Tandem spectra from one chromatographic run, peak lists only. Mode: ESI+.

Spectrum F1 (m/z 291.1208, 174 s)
strong (>30%): 291.1186
medium (5-30%): 79.0543 101.0947 125.0988 171.0499 173.0689 176.0517 180.0569 186.9063 197.0130 222.1545 245.0779 263.0976 289.0983

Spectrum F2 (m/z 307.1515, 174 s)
strong (>30%): 307.1499
medium (5-30%): 305.1352
weak (<5%): 107.0681 115.0779 123.0426 130.0864 133.1015 219.1307 234.1484 249.2245 272.1382 273.1642 289.1362 291.1595

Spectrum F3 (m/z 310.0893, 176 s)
strong (>30%): 167.0701 167.1057 171.0346 177.0611 189.1275 215.1056 238.0737 263.0834 275.1812 291.1592 293.1440 295.0901 308.1510 310.0903

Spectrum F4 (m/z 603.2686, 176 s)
strong (>30%): 245.0692 263.0797 415.1635
medium (5-30%): 227.0587 246.0725 416.1676
weak (<5%): 209.0495 228.0622 264.0838 281.0897 417.1699 433.1730

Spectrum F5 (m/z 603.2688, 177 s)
strong (>30%): 245.0697 263.0804 415.1639
medium (5-30%): 227.0591 416.1668 433.1724
weak (<5%): 209.0484 246.0732 264.0838 417.1685

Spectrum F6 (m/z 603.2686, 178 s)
strong (>30%): 245.0688 263.0805 415.1645
medium (5-30%): 227.0586 416.1656 433.1757
weak (<5%): 181.0517 209.0485 246.0745 264.0850 307.1497 417.1663

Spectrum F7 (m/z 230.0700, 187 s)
strong (>30%): 105.0332 230.0699
medium (5-30%): 149.0595 150.0627 163.0279 179.0017 197.0117 207.0535 215.0216 225.0627
weak (<5%): 106.0362 160.9904 181.0410 198.0156

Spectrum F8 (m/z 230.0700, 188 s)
strong (>30%): 105.0330 230.0705
medium (5-30%): 106.0362 149.0591 150.0627 160.9906 163.0286 179.0008 197.0115 215.0228 225.0665
weak (<5%): 181.0364 198.0136 207.0503

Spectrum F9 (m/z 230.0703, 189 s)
strong (>30%): 105.0332 215.0227 230.0706
medium (5-30%): 106.0391 149.0589 150.0650 160.9953 163.0306 197.0103 207.0562 216.0216
weak (<5%): 181.0368 193.1165 211.1405

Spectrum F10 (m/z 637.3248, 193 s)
strong (>30%): 343.1686 344.1727 637.3242
medium (5-30%): 163.0721 164.0701 323.1436 323.1880 325.2072 338.0959 345.1774 469.2556 512.2347 633.8459 635.3113

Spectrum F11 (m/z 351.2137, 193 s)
strong (>30%): 351.2148
medium (5-30%): 349.1821
weak (<5%): 105.0347 109.0997 152.0691 179.0021 182.0300 227.1308 237.1135 246.0649 247.0877 265.1677 335.1841 349.0884

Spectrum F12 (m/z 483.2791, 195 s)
strong (>30%): 89.0598 133.0848 144.0780 177.1124 188.1023
medium (5-30%): 124.0786 155.0997 199.1259 210.1150 239.1467 385.1535 451.1896 472.2924 483.2722

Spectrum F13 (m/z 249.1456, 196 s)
strong (>30%): 249.1487
medium (5-30%): 107.0504 145.0665 151.9314 167.0226 173.0533 186.0636 192.1587 205.0412 205.1037 215.0014 231.0595
weak (<5%): 115.0770 185.0130

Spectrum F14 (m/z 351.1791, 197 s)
strong (>30%): 235.0925 351.1804
medium (5-30%): 126.0873 210.9048 236.1008 237.1006 240.1098 277.1023 293.1323 294.1351 333.2035 349.1240 349.1636 349.1974

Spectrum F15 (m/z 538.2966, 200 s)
strong (>30%): 538.3013
medium (5-30%): 89.0578 177.1103 181.0995 232.1302 281.1606 337.1017 430.1859 518.3242 527.3036 527.8181 535.2927 535.7805 536.2108

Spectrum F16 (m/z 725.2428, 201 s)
strong (>30%): 473.2137 725.2391
medium (5-30%): 181.0494 337.1152 355.1759 368.0754 423.2350 472.2106 474.2161 506.7055 722.3772 723.2487 723.3652 723.4176

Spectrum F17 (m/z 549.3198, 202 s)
strong (>30%): 337.1052
medium (5-30%): 89.0590 133.0853 144.0784 177.1098 210.1157 233.0781 259.0836 338.1057
weak (<5%): 181.0527 221.1412 337.1531 367.2899 451.1648

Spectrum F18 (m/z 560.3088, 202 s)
strong (>30%): 560.3140
medium (5-30%): 133.0817 177.1127 248.1443 337.1029 357.1025 358.9452 386.1113 549.3123 549.8199 557.2538 557.3116 557.8235 558.3270

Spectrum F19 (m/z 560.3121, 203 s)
strong (>30%): 89.0591 265.1621 337.1059 560.3117
medium (5-30%): 143.1043 210.1103 221.1489 233.0876 329.1289 338.1040 427.6803 430.7491 451.0455 557.2977

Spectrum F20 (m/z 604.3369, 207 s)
strong (>30%): 604.3338
medium (5-30%): 89.0580 149.0569 166.0940 293.1608 337.1075 338.1013 365.1358 366.1429 540.1976 601.3374 601.8547 602.3016 602.3534

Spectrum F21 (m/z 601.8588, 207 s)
strong (>30%): 89.0590 133.0828 149.0567 243.1240 252.0570 253.1281 259.0880 291.1558 337.1046 365.1347 593.3405 599.2035 599.3293 601.8623

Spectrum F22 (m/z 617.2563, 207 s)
strong (>30%): 615.3149 617.2618
medium (5-30%): 133.0855 181.0508 202.0859 325.1505 337.1078 366.1539 490.2276 491.2383 492.2431 511.2087 614.2499 615.2582

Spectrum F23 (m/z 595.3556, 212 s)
strong (>30%): 343.1652 344.1728 345.1795 470.2657 593.3329 595.3476
medium (5-30%): 166.0854 285.1600 346.1837 468.2505 469.2556 471.2693
weak (<5%): 211.1235 286.1635

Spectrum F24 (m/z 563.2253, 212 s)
strong (>30%): 249.1101 337.1046
medium (5-30%): 249.1451 335.1797 337.1960 338.1084 561.2589
weak (<5%): 133.0885 225.0584 250.0044 316.0887 331.1422 367.1690 491.7247

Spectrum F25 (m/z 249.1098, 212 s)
strong (>30%): 249.1101
medium (5-30%): 144.0755 167.0277 184.0749 188.9494 195.0881 237.0224 237.1086 247.0685
weak (<5%): 132.0956 133.0682 175.9990 192.0779 217.0750

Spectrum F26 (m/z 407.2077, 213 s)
strong (>30%): 407.2031
medium (5-30%): 83.0876 120.0531 139.0544 233.1064 239.1675 241.1273 251.1263 293.1392 318.9996 357.1446 376.9944 391.1965 405.2057

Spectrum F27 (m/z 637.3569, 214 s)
strong (>30%): 466.2339 467.2326 591.3199 637.3512
medium (5-30%): 299.1412 323.1892 337.1031 343.1623 344.1744 452.2149 468.2569 557.2174 592.3229 625.7225

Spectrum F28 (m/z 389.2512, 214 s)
strong (>30%): 389.2514
medium (5-30%): 149.0223 167.0719
weak (<5%): 178.0662 179.2088 181.0502 191.0550 215.0684 243.1153 299.0886 311.1046 333.1655 369.1201 370.1443

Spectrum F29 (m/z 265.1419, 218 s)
strong (>30%): 265.1398
medium (5-30%): 133.0993 139.0254 157.0011 164.0739 175.0719 185.1074 191.1089 193.0974 202.1113 213.9944 222.0395 230.0666 251.9687

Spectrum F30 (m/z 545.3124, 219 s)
strong (>30%): 337.1049
medium (5-30%): 233.0765 297.1625 335.1797 337.1619 338.1088 368.1815 421.2372 498.4946 545.3173
weak (<5%): 149.0571 229.1600 507.4850 543.2965

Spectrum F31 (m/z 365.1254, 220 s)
strong (>30%): 84.0785 89.0388 105.0336 186.0610 192.9875 243.1028 245.0558 313.1445 323.1529 335.1602 355.3965 356.2077 363.1636 363.2231

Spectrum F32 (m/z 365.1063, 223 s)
strong (>30%): 195.0972 363.1783 363.2152
medium (5-30%): 93.0697 105.0399 133.0670 197.0879 205.0832 225.1361 256.1468 257.1249 299.1879 317.0830 320.0912

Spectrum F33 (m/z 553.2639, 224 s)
strong (>30%): 181.0496
medium (5-30%): 135.1157 137.0596 149.0620 182.0564 211.1737 212.1736 337.1039 341.2148 343.1079 491.2532 528.0134 551.2846 551.3263

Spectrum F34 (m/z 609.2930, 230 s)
strong (>30%): 180.1025 221.0917 303.1718
medium (5-30%): 120.0806 124.0750 261.1143 267.1585 303.1437 304.1776 305.1816 337.1065 428.2177 606.3260 607.2360

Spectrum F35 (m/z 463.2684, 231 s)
strong (>30%): 445.2611 463.2716
medium (5-30%): 99.0450 157.1020 221.1454 259.0832 285.1832 403.2441 418.2672 425.2268 446.2612 461.1675 461.2145 461.2623

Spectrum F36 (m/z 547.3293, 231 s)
strong (>30%): 299.1751 337.1056 547.3310
medium (5-30%): 122.0969 164.0709 233.0791 300.1817 302.1939 309.1638 338.1086 422.2339 423.2428 424.2594 487.2534

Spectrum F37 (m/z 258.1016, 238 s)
strong (>30%): 105.0348 164.0802 197.0124 215.0227 258.1001
medium (5-30%): 106.0365 117.0914 157.0545 160.9925 163.0721 179.0022 197.0807 206.0870 209.0681

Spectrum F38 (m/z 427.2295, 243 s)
strong (>30%): 427.2261
medium (5-30%): 213.1511 288.1147 425.2491
weak (<5%): 89.0452 116.9110 127.1198 189.1200 215.0222 233.0799 254.2267 330.2508 370.1899 386.2961

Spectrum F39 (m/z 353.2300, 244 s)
strong (>30%): 353.2285
medium (5-30%): 99.0429 351.1791 351.2195
weak (<5%): 83.0822 116.0713 125.0955 143.1038 183.1254 185.1380 193.1192 329.0835 335.2419 337.2004

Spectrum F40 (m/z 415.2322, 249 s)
strong (>30%): 415.2363
medium (5-30%): 83.0849 97.0989 125.0951 149.0589 151.0814 189.1102 213.1502 215.0221 227.1172 230.1225 263.0890 271.0834 413.2651

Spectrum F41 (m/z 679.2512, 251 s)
strong (>30%): 337.1047 365.1362
medium (5-30%): 338.1075 366.1373
weak (<5%): 263.0655 335.2199 339.1207 351.2146 365.0434 367.1392 367.2062 379.2886 519.2590 677.3546

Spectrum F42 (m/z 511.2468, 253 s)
strong (>30%): 511.2499
medium (5-30%): 173.1172 217.9022 267.1126 291.2104 315.1805 319.1911 341.0959 385.9453 445.1988 463.1016 477.2122 493.3337 509.3030

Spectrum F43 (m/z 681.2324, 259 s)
strong (>30%): 337.1043 365.1363 367.1149
medium (5-30%): 338.1060 351.2183 366.1369 368.1156 679.4164
weak (<5%): 81.0633 262.1109 351.0502 393.2321 617.9568 672.2195

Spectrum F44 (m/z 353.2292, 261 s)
strong (>30%): 351.2109 353.2279
medium (5-30%): 83.0499 151.0967 151.1803 182.0918 230.1399 279.1804 294.6799 346.1977 351.1021
weak (<5%): 139.1095 203.0812 301.1715

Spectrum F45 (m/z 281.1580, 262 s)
strong (>30%): 211.0743
medium (5-30%): 79.0575 141.0945 165.0698 181.0682 181.1507 183.0809 194.0744 197.0647 199.0801 210.0662 212.0773 225.0923 270.0569

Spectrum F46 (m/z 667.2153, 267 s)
strong (>30%): 337.1053 353.1002
medium (5-30%): 338.1080 354.1032 355.1020
weak (<5%): 339.1124 371.1721

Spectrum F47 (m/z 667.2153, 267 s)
strong (>30%): 337.1060 353.0984
medium (5-30%): 338.1095 354.1049
weak (<5%): 337.1991 355.1093

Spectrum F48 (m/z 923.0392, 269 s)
strong (>30%): 565.9633 677.9766 789.9888
medium (5-30%): 247.9314 248.9157 250.9118 299.9261 321.9261 339.9359 341.9344 433.9409 453.9509 545.9529 790.9929

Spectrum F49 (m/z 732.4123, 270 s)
strong (>30%): 732.4133
medium (5-30%): 144.0880 169.0766 179.0071 179.0648 260.1127 265.0882 330.9911 337.0931 387.2426 403.2487 466.2231 556.9841 629.5676

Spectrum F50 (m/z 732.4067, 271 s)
strong (>30%): 732.4064
medium (5-30%): 149.0208 353.1044 365.1344 445.2922 446.0646 449.1945 451.1177 471.1600 485.1646 597.2261 597.7715 674.7835 730.3925

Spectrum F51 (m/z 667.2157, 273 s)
strong (>30%): 337.1053 353.0997
medium (5-30%): 335.1867 335.2215 338.1058 354.1036 665.3893
weak (<5%): 293.1942 336.2202 337.1734 339.1092 355.0910 383.0042 609.2686

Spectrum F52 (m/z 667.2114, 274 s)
strong (>30%): 337.1021 353.1014
medium (5-30%): 143.0859 227.1414 309.1342 335.1767 335.2133 338.1183 351.1767 354.0996 365.1367 476.5833 647.4286 664.4303

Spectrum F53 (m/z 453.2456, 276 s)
strong (>30%): 453.2448
medium (5-30%): 221.1335 451.2413
weak (<5%): 139.0791 165.1245 207.1073 228.1216 254.2071 284.2137 385.1870 415.2950 417.2523 423.1570 451.1529

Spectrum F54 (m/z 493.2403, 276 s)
strong (>30%): 493.2420
medium (5-30%): 123.0438 127.1137 149.0057 181.1324 187.1105 302.2092 305.1372 334.0926 428.1719 491.1760 491.2120 491.2490 491.2781

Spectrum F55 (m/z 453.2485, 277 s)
strong (>30%): 453.2431
medium (5-30%): 81.0320 99.0415 147.0622 149.1333 158.0837 203.9766 233.0784 334.0938 355.2164 418.9510 432.7497 437.8383 451.2688

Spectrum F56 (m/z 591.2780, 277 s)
strong (>30%): 180.1036 303.1706
medium (5-30%): 162.1391 180.0787 180.1352 203.0804 233.0905 236.1064 251.1392 291.1356 328.1414 337.1034 344.1667 469.2591

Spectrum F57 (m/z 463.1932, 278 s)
strong (>30%): 463.1890
medium (5-30%): 347.1150 348.1079 461.2738
weak (<5%): 97.1035 107.0832 213.1479 252.0176 289.1806 293.2171 326.2841 420.2444 454.6782 460.2797

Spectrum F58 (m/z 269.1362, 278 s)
strong (>30%): 269.1373
medium (5-30%): 97.0655 131.0839 156.0556 174.0692 203.0782 240.1199 246.9919 248.0950 262.1097 267.1476
weak (<5%): 85.0998 199.9856 224.0734

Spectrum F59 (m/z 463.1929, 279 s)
strong (>30%): 463.1961
medium (5-30%): 245.8737 293.2178 347.1066 348.1237 359.2137 413.0164 461.2455 461.2820
weak (<5%): 95.0796 145.0999 292.1194 332.3509 376.1360

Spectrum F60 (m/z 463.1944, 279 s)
strong (>30%): 463.1920
medium (5-30%): 145.0987 238.9472 255.1731 261.1091 327.0931 389.2166 428.3169 443.2640 461.2408
weak (<5%): 211.1342 249.1567 254.1367 461.2885

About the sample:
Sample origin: Homo sapiens
Acquired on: maXis
Material: feces
Data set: Danone fermentation study
